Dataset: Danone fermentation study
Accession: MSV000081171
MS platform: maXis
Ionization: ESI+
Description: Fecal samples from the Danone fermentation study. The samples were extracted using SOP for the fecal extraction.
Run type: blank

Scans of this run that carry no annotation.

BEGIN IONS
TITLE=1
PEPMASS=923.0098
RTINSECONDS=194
247.934 24
248.920 10
299.928 9
319.932 10
321.929 17
433.947 9
451.955 10
453.949 14
545.961 14
565.961 23
677.976 57
789.992 42
790.990 9
923.012 100
END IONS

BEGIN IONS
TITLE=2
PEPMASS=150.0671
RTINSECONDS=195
78.038 6
95.034 5
95.049 7
105.033 100
106.033 12
117.970 8
132.004 5
135.059 7
END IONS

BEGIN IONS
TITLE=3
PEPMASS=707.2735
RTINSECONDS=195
136.923 11
282.077 10
337.120 18
365.133 100
366.096 17
366.135 13
377.122 11
409.075 12
451.044 19
521.519 13
575.820 11
607.089 11
637.134 11
705.039 11
END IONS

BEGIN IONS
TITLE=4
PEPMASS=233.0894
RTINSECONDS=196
113.982 26
161.060 51
178.921 100
178.999 26
191.029 22
196.055 35
197.006 42
201.923 43
204.944 41
215.019 70
218.087 30
229.993 30
END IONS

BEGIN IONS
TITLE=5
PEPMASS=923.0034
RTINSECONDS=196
229.921 8
247.933 29
250.911 9
256.969 7
321.929 18
454.934 8
545.960 8
565.964 26
657.971 7
677.977 50
678.972 9
789.989 61
790.994 10
923.012 100
END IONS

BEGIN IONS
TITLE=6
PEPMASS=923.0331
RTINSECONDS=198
247.932 21
321.923 13
341.935 14
431.944 10
433.949 9
451.955 12
453.946 11
545.956 11
565.959 28
566.973 10
657.970 13
677.977 68
789.989 100
790.992 18
END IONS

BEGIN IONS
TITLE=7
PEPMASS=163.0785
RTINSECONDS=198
77.037 9
93.033 5
105.014 7
105.033 53
107.055 7
110.018 11
121.014 8
139.062 11
139.980 12
160.012 11
160.072 8
163.077 100
END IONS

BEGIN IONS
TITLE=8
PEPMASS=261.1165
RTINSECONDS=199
85.097 59
105.033 64
138.987 56
148.938 46
152.043 77
162.017 69
178.999 62
184.988 74
195.954 62
197.010 54
200.963 54
239.072 82
247.999 100
256.003 74
END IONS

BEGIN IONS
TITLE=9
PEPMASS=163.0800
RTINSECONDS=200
93.069 12
105.033 100
109.027 22
120.983 11
137.059 10
139.048 13
151.041 14
151.065 16
158.993 12
161.040 10
END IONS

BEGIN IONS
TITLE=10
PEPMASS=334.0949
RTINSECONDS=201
105.033 8
149.060 100
150.062 7
160.992 2
163.078 3
187.027 4
188.919 3
192.080 2
195.001 3
203.064 3
215.024 6
268.932 4
299.014 3
334.094 14
END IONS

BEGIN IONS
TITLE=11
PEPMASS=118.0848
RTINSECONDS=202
76.934 8
118.085 100
END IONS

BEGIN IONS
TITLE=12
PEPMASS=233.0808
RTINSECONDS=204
105.035 19
107.084 3
163.076 4
192.969 3
197.011 4
198.015 3
199.130 2
209.024 4
209.063 10
215.022 4
216.102 3
218.055 2
219.070 3
233.077 100
END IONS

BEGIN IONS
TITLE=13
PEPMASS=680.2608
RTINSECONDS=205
151.110 2
337.052 5
337.103 83
338.108 8
339.106 2
365.137 100
366.138 21
367.140 4
399.077 3
523.055 2
574.948 2
575.343 2
586.948 2
599.990 2
END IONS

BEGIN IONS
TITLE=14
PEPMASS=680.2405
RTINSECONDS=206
86.098 3
152.959 2
337.104 67
338.108 7
339.131 3
365.077 4
365.136 100
366.139 26
367.143 6
368.948 2
375.460 2
412.012 2
453.958 3
582.338 3
END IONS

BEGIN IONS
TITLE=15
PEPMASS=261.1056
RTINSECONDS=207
77.039 30
105.032 100
149.060 50
214.986 35
215.023 33
215.049 72
218.117 35
227.033 30
251.059 48
END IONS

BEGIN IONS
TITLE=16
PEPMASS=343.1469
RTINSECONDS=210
105.034 26
154.936 3
163.075 100
164.080 14
168.968 2
261.112 3
272.286 2
280.898 3
283.022 2
300.024 2
313.044 3
333.095 3
341.188 2
341.269 3
END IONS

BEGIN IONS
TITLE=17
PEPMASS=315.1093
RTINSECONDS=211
105.034 10
149.059 100
150.061 12
END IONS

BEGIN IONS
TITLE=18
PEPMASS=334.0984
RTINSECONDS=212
85.100 3
105.033 7
106.034 4
149.032 8
149.058 100
150.063 28
152.106 3
210.904 4
228.913 3
253.017 3
267.930 3
318.891 3
322.034 3
334.096 11
END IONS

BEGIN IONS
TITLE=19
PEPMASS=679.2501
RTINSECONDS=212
163.078 3
337.105 52
338.108 8
365.137 100
366.139 19
367.135 5
451.177 2
END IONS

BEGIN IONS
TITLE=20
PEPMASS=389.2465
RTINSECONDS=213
105.032 6
106.034 7
136.927 6
149.062 12
160.981 6
215.025 7
229.081 6
331.283 6
339.096 6
341.943 6
343.999 5
347.018 6
387.208 7
389.251 100
END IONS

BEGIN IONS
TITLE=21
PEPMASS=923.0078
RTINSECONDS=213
247.931 19
248.917 7
250.915 8
321.927 22
453.950 12
543.956 9
545.959 8
565.959 18
566.962 9
677.981 40
678.976 13
789.991 59
791.002 11
923.009 100
END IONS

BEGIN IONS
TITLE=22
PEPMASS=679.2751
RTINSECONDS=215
243.101 2
269.116 2
276.883 2
337.105 54
338.108 5
339.108 3
365.136 100
366.137 19
367.140 2
END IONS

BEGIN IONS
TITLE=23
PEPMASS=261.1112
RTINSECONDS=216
105.035 6
109.097 9
120.046 10
136.931 9
166.944 6
187.099 5
193.993 5
210.901 6
215.018 9
216.970 7
227.000 6
245.078 6
249.067 10
261.108 100
END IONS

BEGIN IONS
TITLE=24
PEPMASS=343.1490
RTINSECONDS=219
105.032 18
150.070 3
163.075 100
164.080 11
170.025 2
195.018 2
212.003 3
250.986 3
283.030 4
323.397 2
339.005 2
END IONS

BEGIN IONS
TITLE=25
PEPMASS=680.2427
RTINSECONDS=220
105.029 3
327.101 3
337.103 73
338.108 14
339.109 5
364.966 2
365.081 3
365.135 100
366.136 37
367.146 9
417.089 4
560.630 2
638.065 3
641.044 4
END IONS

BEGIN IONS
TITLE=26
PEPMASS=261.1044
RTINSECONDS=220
105.032 58
153.944 58
163.084 100
183.083 48
210.938 40
211.020 65
215.980 73
223.017 40
249.051 70
250.943 63
END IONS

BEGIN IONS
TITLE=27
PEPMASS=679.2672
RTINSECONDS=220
149.061 3
167.959 3
288.063 4
337.105 58
338.110 21
365.135 100
366.144 30
382.218 3
406.452 3
527.019 3
532.705 2
599.094 3
648.847 3
651.581 3
END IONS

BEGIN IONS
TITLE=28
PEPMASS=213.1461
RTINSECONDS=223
105.032 10
135.116 5
149.053 6
150.042 5
150.063 31
151.070 8
152.992 11
158.996 6
166.909 8
195.120 8
198.015 5
202.981 5
203.021 5
213.147 100
END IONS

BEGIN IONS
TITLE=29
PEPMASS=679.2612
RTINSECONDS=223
272.727 2
337.106 68
338.110 10
365.132 100
366.090 5
366.141 25
367.141 5
408.039 2
408.086 3
453.004 3
511.503 3
531.061 2
588.054 2
594.437 3
END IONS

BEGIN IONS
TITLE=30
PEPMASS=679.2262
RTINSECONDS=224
163.073 3
243.104 3
307.027 2
337.106 52
337.380 2
338.108 16
365.136 100
366.137 26
367.103 2
367.137 7
404.939 2
435.090 3
559.661 3
603.230 2
END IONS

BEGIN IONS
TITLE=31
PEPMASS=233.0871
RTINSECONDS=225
100.990 16
105.013 20
105.033 45
145.970 18
160.995 14
181.044 23
188.930 19
197.009 14
199.041 12
209.065 100
215.020 79
215.129 16
217.111 22
218.073 58
END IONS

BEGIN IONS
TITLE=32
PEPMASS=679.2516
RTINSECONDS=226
147.074 3
337.058 2
337.104 67
338.103 8
365.136 100
366.133 14
396.052 2
END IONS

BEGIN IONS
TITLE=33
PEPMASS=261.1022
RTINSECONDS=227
140.983 54
156.896 64
172.976 59
190.961 51
205.121 54
207.024 49
214.019 80
215.016 100
217.035 49
219.069 100
243.078 44
END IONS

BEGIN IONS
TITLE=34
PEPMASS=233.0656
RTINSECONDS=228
105.033 100
112.988 12
156.182 16
163.114 15
182.997 18
183.234 18
197.022 15
199.022 13
208.023 14
209.065 40
210.951 18
215.023 26
218.018 16
219.059 15
END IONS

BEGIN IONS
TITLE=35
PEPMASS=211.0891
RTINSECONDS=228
76.926 5
105.033 91
149.040 11
149.060 100
150.065 14
188.927 9
189.007 6
197.012 5
END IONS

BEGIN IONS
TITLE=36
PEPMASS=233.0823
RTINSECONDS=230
93.068 29
105.034 100
136.932 31
165.995 18
190.964 29
197.016 52
201.934 16
209.065 23
215.019 33
220.028 35
END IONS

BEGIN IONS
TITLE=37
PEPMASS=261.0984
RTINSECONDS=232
101.060 74
105.032 59
121.100 51
137.059 49
154.940 41
169.016 49
172.939 100
186.985 46
204.953 72
244.053 64
249.000 64
254.963 95
255.124 67
256.940 44
END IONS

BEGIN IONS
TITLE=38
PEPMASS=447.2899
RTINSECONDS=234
149.058 10
215.022 9
227.212 8
244.058 8
300.972 7
334.085 14
365.040 7
377.047 8
392.120 8
407.053 9
418.084 7
420.483 8
427.123 8
447.293 100
END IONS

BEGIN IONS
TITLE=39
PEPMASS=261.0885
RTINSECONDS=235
105.031 100
136.928 37
160.961 53
179.017 59
187.037 53
197.000 78
236.955 45
249.018 47
END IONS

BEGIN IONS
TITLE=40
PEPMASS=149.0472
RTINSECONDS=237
77.036 8
88.007 13
95.050 15
105.033 100
106.037 10
END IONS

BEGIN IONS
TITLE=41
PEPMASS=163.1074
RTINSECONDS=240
84.958 24
105.035 100
106.037 15
135.072 24
140.023 21
145.978 17
END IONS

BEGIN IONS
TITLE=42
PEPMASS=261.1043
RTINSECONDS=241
84.958 43
105.024 100
146.999 43
191.024 49
197.008 45
201.012 49
202.968 49
209.029 40
209.060 57
236.916 55
242.073 40
245.227 40
246.182 40
259.122 49
END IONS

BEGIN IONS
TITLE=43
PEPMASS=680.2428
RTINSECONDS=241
337.105 47
338.108 7
365.136 100
366.141 27
451.053 2
476.143 2
511.020 2
END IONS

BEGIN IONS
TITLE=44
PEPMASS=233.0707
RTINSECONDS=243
105.033 100
160.989 21
179.002 15
184.990 19
185.104 13
189.963 18
192.981 14
196.090 24
198.023 18
204.054 19
209.066 44
209.939 19
210.061 19
215.029 30
END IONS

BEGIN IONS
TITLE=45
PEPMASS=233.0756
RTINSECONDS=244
105.033 12
106.034 3
138.996 4
155.112 3
167.934 3
185.086 2
197.017 5
200.090 3
209.063 9
215.773 5
218.067 5
226.957 3
228.907 3
233.078 100
END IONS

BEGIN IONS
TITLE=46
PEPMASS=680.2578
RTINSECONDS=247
337.105 64
338.063 4
338.106 15
365.136 100
365.337 2
366.073 3
366.139 29
367.141 7
378.143 3
461.493 3
519.009 2
540.960 3
559.778 2
600.419 3
END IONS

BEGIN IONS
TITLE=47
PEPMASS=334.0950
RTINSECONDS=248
105.033 5
149.059 100
150.061 14
151.067 3
172.912 2
197.015 5
198.020 3
198.967 3
233.078 2
254.103 3
261.223 2
306.970 3
314.875 2
334.097 6
END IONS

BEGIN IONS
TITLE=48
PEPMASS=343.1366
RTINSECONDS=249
95.041 2
105.032 25
163.075 100
164.078 17
300.881 3
322.008 2
341.185 3
END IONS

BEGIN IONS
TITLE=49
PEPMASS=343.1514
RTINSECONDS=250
77.042 4
97.006 3
105.033 28
107.036 2
129.019 3
163.076 100
164.079 14
195.007 3
196.005 3
197.015 6
215.000 2
222.807 2
303.034 5
328.010 4
END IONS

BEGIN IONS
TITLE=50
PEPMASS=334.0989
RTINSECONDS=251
89.061 3
105.036 10
106.039 2
133.086 2
149.059 100
150.062 6
160.986 3
164.983 3
198.932 4
215.021 3
242.044 3
260.045 2
287.044 3
316.129 3
END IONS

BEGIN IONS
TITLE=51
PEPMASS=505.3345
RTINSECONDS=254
105.032 9
133.966 9
230.968 7
233.030 8
252.946 11
267.072 7
340.775 7
348.119 13
449.450 9
469.996 8
474.446 7
498.494 13
503.321 16
505.339 100
END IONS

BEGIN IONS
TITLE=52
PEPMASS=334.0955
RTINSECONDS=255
105.033 6
149.060 100
150.016 3
150.065 10
151.062 5
154.166 3
178.998 4
183.198 3
208.858 2
215.026 2
249.050 3
279.935 5
320.206 3
334.095 22
END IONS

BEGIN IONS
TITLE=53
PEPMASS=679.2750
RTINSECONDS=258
206.084 4
243.097 3
268.986 3
337.046 4
337.105 46
338.106 18
339.113 3
365.136 100
366.139 18
367.140 3
420.422 3
433.959 3
603.940 4
629.945 3
END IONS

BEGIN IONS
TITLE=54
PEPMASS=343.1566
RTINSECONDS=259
105.034 24
150.069 2
163.074 100
164.076 12
217.945 2
302.001 3
321.037 2
341.233 3
END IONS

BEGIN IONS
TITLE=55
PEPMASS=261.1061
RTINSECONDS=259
134.992 8
136.930 5
192.908 5
192.971 12
204.043 8
218.112 13
219.043 6
231.966 12
235.016 10
237.909 5
251.017 11
261.109 100
END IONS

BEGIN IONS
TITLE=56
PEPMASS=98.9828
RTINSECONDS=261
80.974 5
87.004 11
98.983 100
END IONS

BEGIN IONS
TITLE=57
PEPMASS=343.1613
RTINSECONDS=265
105.034 17
163.026 2
163.075 100
164.079 12
175.026 2
278.975 2
282.080 2
322.925 3
END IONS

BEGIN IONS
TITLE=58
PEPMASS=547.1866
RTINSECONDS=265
118.919 5
151.982 4
180.020 5
233.075 24
314.039 5
331.020 4
337.103 100
338.106 23
343.143 5
453.140 5
503.954 5
526.002 5
531.017 5
538.503 5
END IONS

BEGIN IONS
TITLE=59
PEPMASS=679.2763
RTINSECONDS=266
211.930 2
285.046 3
289.044 3
337.103 45
338.104 9
345.954 3
365.088 7
365.135 100
366.140 25
481.059 2
608.693 2
625.977 2
END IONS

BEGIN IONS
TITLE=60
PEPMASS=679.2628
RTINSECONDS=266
125.061 2
337.105 49
338.112 11
365.035 2
365.136 100
366.139 20
485.449 3
555.003 2
END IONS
